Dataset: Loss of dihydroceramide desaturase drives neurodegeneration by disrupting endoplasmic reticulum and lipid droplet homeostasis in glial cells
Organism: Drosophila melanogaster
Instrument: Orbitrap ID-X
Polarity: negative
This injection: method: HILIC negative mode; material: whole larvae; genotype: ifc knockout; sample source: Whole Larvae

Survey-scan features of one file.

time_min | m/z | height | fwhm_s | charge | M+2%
12.80 | 156.946 | 1.5e5 | 3 | - | -
12.84 | 103.040 | 2.0e4 | 8 | - | -
12.85 | 112.052 | 4.4e4 | 4 | - | -
12.85 | 91.030 | 2.4e4 | 11 | - | -
12.86 | 83.025 | 4.3e4 | 3 | - | -
12.86 | 90.010 | 2.1e4 | 18 | - | -
12.86 | 112.986 | 1.7e4 | 7 | - | -
12.87 | 93.009 | 1.9e5 | 14 | - | -
12.87 | 156.946 | 1.7e5 | 10 | - | -
12.87 | 178.051 | 9.1e4 | 17 | - | -
12.87 | 88.040 | 8.6e4 | 4 | - | -
12.87 | 94.993 | 2.7e4 | 3 | - | -
12.87 | 141.021 | 2.1e4 | 12 | - | -
12.89 | 196.939 | 5.3e4 | 12 | - | -
12.91 | 100.986 | 1.1e5 | 3 | - | -
12.91 | 144.975 | 3.6e4 | 15 | - | -
12.92 | 122.968 | 2.2e4 | 9 | - | -
12.95 | 103.040 | 2.2e4 | 4 | - | -
12.95 | 157.052 | 1.5e4 | 3 | - | -
12.97 | 116.960 | 1.6e5 | 6 | - | -
12.97 | 94.993 | 2.5e4 | 8 | - | -
12.97 | 141.021 | 2.0e4 | 3 | - | -
12.98 | 91.022 | 1.3e5 | 6 | - | -
12.98 | 196.939 | 4.4e4 | 3 | - | -
12.98 | 113.036 | 2.2e4 | 5 | - | -
12.99 | 82.030 | 1.8e4 | 22 | - | -
12.99 | 157.052 | 1.5e4 | 4 | - | -
13.00 | 93.009 | 1.9e5 | 10 | - | -
13.00 | 119.025 | 2.3e4 | 13 | - | -
13.02 | 91.030 | 2.6e4 | 13 | - | -
13.03 | 178.051 | 8.8e4 | 10 | 1 | -
13.03 | 196.939 | 4.6e4 | 8 | - | -
13.03 | 94.993 | 2.6e4 | 3 | - | -
13.03 | 96.960 | 1.2e4 | 27 | - | -
13.04 | 116.960 | 1.3e5 | 5 | - | -
13.04 | 113.036 | 2.2e4 | 4 | - | -
13.04 | 141.021 | 1.8e4 | 5 | - | -
13.07 | 83.025 | 4.0e4 | 3 | - | -
13.07 | 87.009 | 1.2e4 | 4 | - | -
13.08 | 157.052 | 1.8e4 | 6 | - | -
